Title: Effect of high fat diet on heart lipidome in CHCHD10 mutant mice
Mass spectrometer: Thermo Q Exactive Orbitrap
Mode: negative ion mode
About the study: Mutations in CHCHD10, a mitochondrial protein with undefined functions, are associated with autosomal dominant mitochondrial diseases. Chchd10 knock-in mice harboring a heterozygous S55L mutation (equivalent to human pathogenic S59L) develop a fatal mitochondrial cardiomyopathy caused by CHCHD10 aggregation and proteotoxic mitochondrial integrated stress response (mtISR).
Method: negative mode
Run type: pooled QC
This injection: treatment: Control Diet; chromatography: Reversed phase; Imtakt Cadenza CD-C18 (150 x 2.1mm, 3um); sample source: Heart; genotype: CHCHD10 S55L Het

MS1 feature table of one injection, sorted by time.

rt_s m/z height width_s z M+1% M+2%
456 756.3066 1.0e5 6 - - -
456 766.3067 2.4e5 9 1 45 -
456 772.3229 1.8e5 7 - - -
456 721.3273 1.6e5 9 - - -
456 1244.6849 1.1e5 5 - - -
456 271.0543 9.4e4 10 - - -
456 788.2976 8.2e4 7 - - -
456 782.2785 8.2e4 4 - - -
457 513.0631 4.7e5 7 - - -
457 662.3644 1.2e5 8 - - -
458 603.1132 6.2e5 8 1 31 17
458 834.2942 1.2e5 6 - - -
458 347.0393 1.1e5 9 - - -
458 279.0716 8.4e4 12 - - -
458 450.2986 2.5e5 8 - - -
458 593.0843 2.2e5 7 1 40 53
458 671.1007 1.1e5 7 - - -
458 643.3103 9.5e4 7 - - -
458 789.3119 8.0e4 4 - - -
459 620.1034 6.1e5 7 1 36 16
459 514.0644 1.4e5 7 - - -
459 329.0465 1.0e5 7 - - -
459 1566.9612 9.4e4 10 - - -
459 387.0344 1.1e5 4 - - -
461 346.0553 9.5e4 8 - - -
463 323.2587 1.0e5 7 - - -
463 602.3476 4.2e5 8 1 41 5
463 575.3282 2.0e5 8 1 49 39
463 539.3518 9.6e4 5 - - -
464 692.4502 1.4e5 7 - - -
464 746.2406 8.2e4 4 - - -
464 1088.6472 1.0e5 2 1 45 -
465 231.9313 3.3e5 26 - - -
465 1071.6598 2.0e5 10 - - -
465 699.3354 1.5e5 6 - - -
465 601.2700 9.7e4 5 - - -
465 1081.1371 9.6e4 4 - - -
465 627.2568 9.1e4 4 - - -
466 610.2666 7.6e5 11 - - -
466 1051.5945 4.8e5 9 1 64 -
466 566.2902 4.5e5 13 1 18 -
466 1005.6782 2.2e5 6 - - -
466 231.0867 1.4e5 6 - - -
466 1113.5643 1.2e5 10 - - -
466 1506.9697 8.3e4 10 - - -
467 579.2897 3.2e5 10 - - -
467 617.2869 3.1e5 14 - - -
467 1486.9045 3.1e5 9 1 116 36
467 1466.9288 2.7e5 6 - - -
467 1059.5990 2.2e5 4 1 35 -
467 539.2714 2.2e5 4 - - -
468 1464.9218 8.0e5 6 - - -
468 581.2363 5.5e5 8 - - -
468 999.5809 4.5e5 8 - - -
468 283.2631 3.6e5 8 - - -
468 1480.8884 3.0e5 2 - - -
468 632.2575 2.9e5 12 - - -
468 480.0280 2.2e5 6 - - -
468 564.2867 2.1e5 8 - - -
468 1065.9929 2.0e5 14 - - -
468 599.2074 1.5e5 5 - - -
468 700.2451 1.4e5 8 - - -
468 1114.5684 1.4e5 6 - - -
468 219.0144 7.9e5 381 - - -
468 621.2366 6.4e5 8 1 42 -
468 543.3043 2.6e5 4 - - -
468 1045.5768 2.4e5 9 - - -
468 540.2643 2.1e5 13 - - -
469 1442.9401 7.1e5 6 1 73 -
469 1004.6754 5.3e5 10 - - -
469 611.2702 2.6e5 8 - - -
469 1484.9865 1.8e5 9 1 89 -
469 625.2309 1.7e5 8 - - -
469 610.3723 1.6e5 5 - - -
469 667.3936 7.7e5 7 1 37 -
469 1081.5827 3.0e5 10 - - -
469 1000.5848 2.6e5 9 - - -
469 582.2361 2.5e5 7 - - -
469 1014.5371 2.4e5 5 - - -
469 481.2762 1.8e5 9 - - -
469 658.1897 1.8e5 7 - - -
469 1119.5828 1.7e5 6 - - -
469 1069.5842 1.6e5 6 - - -
469 672.3357 1.5e5 7 - - -
469 694.9925 1.5e5 8 - - -
469 1481.8927 1.4e5 8 - - -
470 564.2684 5.9e5 11 - - -
470 480.5874 2.0e5 5 - - -
470 1083.5302 1.9e5 2 - - -
470 1046.5953 1.7e5 9 1 44 -
470 480.0355 1.6e5 4 - - -
470 1062.5659 8.1e4 6 - - -
470 578.2865 9.9e5 10 - - -
470 616.2837 9.5e5 14 - - -
470 483.3174 7.1e5 8 - - -
470 1103.5630 1.4e5 4 - - -
470 544.2794 1.2e5 9 - - -
470 988.6445 1.2e5 6 - - -
471 1068.5826 2.7e5 10 - - -
471 1067.5674 1.4e5 3 - - -
471 1120.5862 1.4e5 7 - - -
471 1041.5662 1.3e5 4 - - -
471 656.1892 1.3e5 8 - - -
471 538.2673 5.1e5 14 - - -
471 678.2539 3.0e5 12 - - -
471 689.3753 2.0e5 13 - - -
471 581.2601 2.0e5 13 - - -
471 1082.5866 1.4e5 3 - - -
471 279.0717 1.2e5 11 - - -
471 1488.9082 1.1e5 3 - - -
471 600.2675 4.0e5 13 - - -
471 606.2548 2.0e5 8 - - -
471 987.6412 1.7e5 6 - - -
471 605.1738 1.7e5 4 - - -
471 567.2920 1.2e5 2 - - -
471 627.2575 1.1e5 2 - - -
472 594.2889 1.4e5 2 - - -
472 746.2417 9.9e4 6 - - -
472 1104.5631 8.5e4 3 - - -
472 662.2746 1.8e5 3 - - -
472 554.2417 8.7e4 2 - - -
473 684.2714 2.5e5 10 1 40 -
473 558.3324 1.6e5 12 - - -
473 628.2394 1.4e5 3 - - -
473 379.2677 1.0e5 2 - - -
473 757.3622 8.0e4 4 - - -
473 601.2704 1.1e5 7 - - -
474 430.3896 1.7e5 9 - - -
474 421.2720 1.1e5 2 - - -
474 1009.6223 8.3e4 3 - - -
474 574.3121 1.2e5 6 - - -
474 514.1657 2.5e5 7 - - -
474 633.2755 1.9e5 7 - - -
474 456.1607 1.2e5 8 - - -
474 505.1127 1.1e5 6 - - -
474 668.2551 8.6e4 5 - - -
476 448.1285 1.0e5 8 - - -
476 427.1577 2.1e5 7 1 37 -
477 430.1608 1.0e5 6 1 34 -
477 704.3366 8.9e4 14 - - -
477 515.1683 8.8e4 6 1 17 -
477 457.1906 8.4e4 5 - - -
477 446.1317 3.3e5 8 1 27 -
477 488.0740 8.2e4 6 - - -
477 490.0709 8.2e4 7 - - -
477 346.0556 8.1e4 104 - - -
479 627.3507 1.6e5 8 - - -
479 583.3807 1.2e5 10 1 22 -
481 582.3773 3.7e5 10 - - -
482 623.3499 5.2e5 11 1 36 -
483 552.3668 1.3e5 8 1 40 -
484 649.3657 8.1e5 10 - - -
485 650.3688 3.1e5 10 - - -
495 576.3324 8.5e4 12 - - -
495 313.2384 9.2e4 9 - - -
496 651.3692 9.2e4 10 - - -
497 718.3530 8.0e4 10 1 38 -
497 572.3489 8.4e4 10 1 33 -
497 554.3826 1.9e5 9 1 34 -
497 722.4616 1.4e5 12 - - -
497 584.3836 1.2e5 8 - - -
498 599.3675 1.4e5 8 - - -
501 494.3251 2.3e5 10 1 30 -
502 575.3290 1.1e5 8 - - -
502 448.1550 8.1e4 8 - - -
502 602.3481 2.1e5 8 1 35 -
502 451.1634 2.0e5 8 - - -
502 464.0743 1.1e5 6 - - -
502 558.1535 8.8e4 8 1 36 -
502 480.1137 8.7e4 8 - - -
502 709.3985 8.6e4 7 1 58 50
503 946.3490 6.0e5 9 1 63 19
503 422.1321 5.2e5 7 1 29 33
503 490.1662 2.5e5 9 1 37 -
503 479.1122 1.3e5 7 - - -
503 466.0710 9.2e4 7 1 41 36
503 403.1580 4.0e5 8 1 28 10
503 929.3593 2.9e5 7 1 59 20
503 919.3305 2.1e5 7 1 53 44
503 481.1127 1.9e5 6 1 28 37
503 433.1904 1.3e5 7 - - -
503 478.1132 1.3e5 6 - - -
503 475.1141 1.0e5 7 1 24 70
504 432.1606 9.8e4 12 1 37 -
505 690.3960 1.5e5 6 1 56 -
505 406.1612 9.4e4 10 1 30 -
505 1043.3364 1.1e5 9 - - -
505 347.0398 8.6e4 89 - - -
506 477.3041 9.0e4 7 1 35 -
510 532.3018 5.9e5 8 - - -
510 600.2895 2.1e5 8 - - -
510 584.2744 9.3e4 5 1 30 -
510 549.2923 2.7e5 8 1 27 -
510 562.2924 1.1e5 8 - - -
510 594.2724 8.3e4 8 1 36 -
510 668.2777 8.2e4 7 - - -
511 533.3054 1.7e5 9 1 22 -
511 522.2729 1.1e5 8 1 30 -
513 490.3303 1.1e5 8 1 31 -
516 583.2564 9.4e4 9 1 36 -
517 485.0688 1.3e5 11 1 32 12
517 713.1306 1.1e5 9 1 41 27
519 494.3252 9.4e5 10 1 26 -
519 971.5060 2.2e5 9 1 48 15
519 562.3125 1.2e5 10 1 30 -
524 466.3303 2.4e5 9 1 30 -
525 424.1559 1.6e5 9 - - -
525 655.1592 1.5e5 7 1 54 45
525 313.0785 1.2e5 8 1 20 -
526 398.1318 9.3e5 9 - - -
526 400.1285 3.3e5 9 1 24 -
526 340.2031 8.5e4 9 - - -
526 642.3956 4.1e5 7 1 48 17
526 297.1528 2.2e5 9 1 18 -
526 797.1127 1.5e5 7 1 52 -
526 363.2097 1.4e5 7 - - -
526 441.1176 1.2e5 7 - - -
526 438.1182 1.1e5 6 - - -
526 439.1171 1.1e5 6 - - -
527 325.1841 5.3e5 10 - - -
527 466.1661 3.2e5 8 - - -
527 265.1478 1.3e5 7 1 17 -
527 382.1614 1.0e5 16 - - -
527 427.1632 9.9e4 8 - - -
527 634.8812 8.9e4 8 1 50 -
527 221.1545 8.3e4 12 - - -
527 650.9493 8.2e4 9 1 46 -
527 435.1191 8.0e4 7 1 12 -
527 379.1580 9.1e5 8 1 22 -
527 311.1685 5.6e5 10 1 21 6
527 339.1996 3.8e5 10 - - -
527 457.1129 3.6e5 7 1 22 42
527 658.3904 2.6e5 6 1 46 14
527 455.1124 2.5e5 7 - - -
527 454.1134 2.5e5 7 - - -
527 451.1143 2.2e5 7 - - -
527 456.1140 1.7e5 7 - - -
527 442.0711 1.5e5 8 1 28 39
527 453.1125 1.3e5 8 - - -
528 279.2328 8.9e5 10 1 20 -
528 399.1343 2.3e5 9 - - -
528 440.0743 2.0e5 8 - - -
528 534.1537 1.3e5 10 1 47 -
528 364.2109 1.1e5 8 - - -
528 236.1053 8.9e4 13 - - -
528 467.1686 1.2e5 7 1 28 -
528 326.1875 1.1e5 8 - - -
528 408.1608 9.2e4 17 1 40 -
528 499.3639 4.7e5 8 1 28 6
528 897.4902 1.6e5 7 1 45 -
528 481.3323 1.4e5 9 - - -
528 562.3605 1.2e5 7 - - -
529 551.3290 4.3e5 7 1 31 38
529 995.1920 1.5e5 5 1 34 19
529 578.3479 7.1e5 9 1 31 -
530 515.3523 1.8e5 8 - - -
530 1012.1825 1.0e5 6 - - -
531 561.3576 2.5e5 9 - - -
531 299.2590 1.9e5 9 - - -
533 596.3934 2.0e5 11 1 34 -
537 526.3830 1.1e5 9 1 22 -
537 798.1142 9.0e4 7 - - -
537 800.1101 1.0e5 8 - - -
538 577.3447 6.2e5 8 - - -
538 825.1078 6.2e5 7 1 49 26
538 587.3736 5.5e5 8 1 42 8
538 525.3795 3.2e5 9 - - -
538 579.3406 2.2e5 7 1 39 -
538 655.3613 8.6e4 8 1 42 -
538 541.3680 3.6e5 8 1 32 7
538 701.3511 2.3e5 8 1 47 21
538 799.1090 2.3e5 7 - - -
538 797.1129 1.7e5 8 - - -
538 815.0791 8.9e4 6 1 42 48
538 842.0978 2.7e5 7 1 51 29
539 605.3671 3.8e5 8 - - -
542 325.2748 1.2e5 9 - - -
548 448.1477 8.3e4 8 1 40 -
548 329.2485 3.6e5 9 1 27 -
550 597.3966 6.7e5 9 1 22 3
551 664.3809 2.4e5 9 - - -
551 586.3646 1.2e5 7 - - -
551 622.4087 9.9e4 9 1 39 -
551 613.3834 2.0e5 8 - - -
551 1013.4746 1.5e5 9 1 49 -
551 732.3683 8.4e4 8 - - -
552 945.4872 6.9e5 9 1 53 21
552 665.3839 8.3e4 8 1 38 -
552 961.4614 1.0e5 10 - - -
552 1030.4641 9.7e4 9 - - -
555 1043.4631 9.3e4 7 - - -
557 523.2624 1.9e5 8 1 34 -
557 550.2818 8.8e5 8 - - -
557 601.2790 2.7e5 8 1 44 -
557 595.2620 1.2e5 8 - - -
557 563.2818 1.2e5 7 - - -
557 953.5980 1.0e5 6 - - -
557 663.2491 8.4e4 8 - - -
557 508.3403 1.3e5 9 1 38 -
558 533.2913 8.8e5 8 1 35 5
558 305.2484 9.3e4 8 - - -
558 669.2664 8.4e4 8 1 53 -
558 566.2552 8.3e4 8 1 41 -
558 549.2653 1.2e5 7 - - -
558 551.2851 2.9e5 8 - - -
558 468.3017 1.3e5 7 - - -
558 424.1475 1.2e5 8 1 31 40
558 630.3790 1.1e5 8 - - -
559 618.2705 8.6e4 7 - - -
559 585.2626 9.0e4 7 - - -
560 299.2590 1.3e5 12 - - -
563 897.4902 8.4e4 10 - - -
569 926.5148 9.0e4 10 1 23 -
571 1013.4754 9.7e4 10 1 54 -
571 945.4876 4.3e5 11 1 53 22
574 804.5069 8.9e4 9 - - -
575 458.4215 6.8e5 10 1 31 -
576 576.3282 9.3e4 10 1 28 -
576 508.3405 7.5e5 9 1 32 6
582 971.5036 1.1e5 9 - - -
582 949.5216 5.5e5 9 1 49 16
587 677.3972 1.3e5 11 1 37 -
588 1013.4755 9.0e4 10 1 62 -
588 467.3199 4.2e5 8 1 30 4
588 946.4913 2.4e5 10 1 31 -
589 651.3816 1.2e5 10 1 37 -
589 945.4878 4.1e5 10 - - -
591 479.3200 2.2e5 9 1 29 -
593 450.1634 8.3e4 9 1 34 35
594 331.2643 9.3e4 8 - - -
600 950.5256 1.2e5 11 1 35 11
609 358.1616 8.1e4 12 1 27 -
612 355.1582 5.8e5 9 - - -
612 374.1320 5.3e5 9 - - -
612 376.1288 1.9e5 9 1 23 -
612 610.3897 1.4e5 6 - - -
612 429.1122 8.9e4 7 - - -
612 427.1141 1.2e5 7 - - -
612 341.2696 8.1e4 9 1 26 -
612 433.1128 2.0e5 7 1 23 38
612 432.1138 1.1e5 7 - - -
613 594.3958 2.2e5 7 1 42 12
613 356.1605 8.5e4 8 - - -
613 442.1664 1.6e5 8 - - -
613 375.1345 1.2e5 9 - - -
613 510.1536 8.9e4 8 - - -
613 431.1121 1.5e5 7 - - -
613 430.1133 1.5e5 7 - - -
613 416.0746 8.1e4 6 - - -
614 1023.2239 1.2e5 7 1 39 -
615 255.2329 2.2e5 11 - - -
621 719.1494 8.3e4 9 - - -
621 729.1781 2.6e5 9 1 62 48
623 458.1296 2.3e5 8 - - -
623 650.9493 8.4e4 20 1 46 -
623 325.1841 5.7e5 22 1 20 7
623 339.1996 4.3e5 13 - - -
623 459.1286 4.1e5 8 - - -
623 456.1291 2.6e5 9 - - -
623 461.1306 1.8e5 9 1 25 -
623 366.2261 1.2e5 9 - - -
623 429.1788 8.4e4 10 - - -
624 311.1685 6.0e5 12 - - -
624 231.9315 2.9e5 23 - - -
624 426.1714 1.2e5 11 1 30 -
624 634.8810 9.8e4 10 1 54 42
624 400.1474 8.1e5 11 1 26 33
624 662.4219 2.2e5 7 1 54 16
624 282.2518 1.8e5 9 - - -
624 455.1280 1.5e5 9 - - -
624 443.1335 1.4e5 8 - - -
624 254.0645 1.4e5 33 - - -
624 236.1053 1.1e5 24 - - -
624 844.5711 8.1e4 14 - - -
624 468.1817 3.0e5 9 1 29 9
624 457.1279 3.0e5 8 - - -
624 442.0899 2.0e5 8 - - -
624 365.2250 1.4e5 8 - - -
624 818.5558 1.3e5 10 - - -
624 340.2028 8.6e4 9 - - -
625 646.4268 3.2e5 8 1 48 15
625 444.0868 1.9e5 9 1 26 33
625 536.1692 1.3e5 11 - - -
625 297.1527 2.3e5 11 1 24 -
625 265.1478 1.3e5 11 - - -
625 312.1720 1.2e5 11 1 8 -
625 440.1340 9.7e4 9 - - -
625 441.1330 9.7e4 9 - - -
625 460.1321 8.5e4 8 - - -
626 381.1737 8.0e5 10 1 22 -
626 453.1299 2.7e5 9 - - -
626 281.2484 8.2e5 10 - - -
626 221.1545 8.4e4 23 - - -
627 1015.4905 1.3e5 9 1 52 -
627 384.1769 8.0e4 18 - - -
628 370.2782 1.0e5 12 1 30 -
629 926.5249 9.7e5 13 - - -
630 947.5031 4.5e5 13 1 52 -
630 492.3458 3.6e5 10 1 31 -
630 927.5279 2.9e5 13 - - -
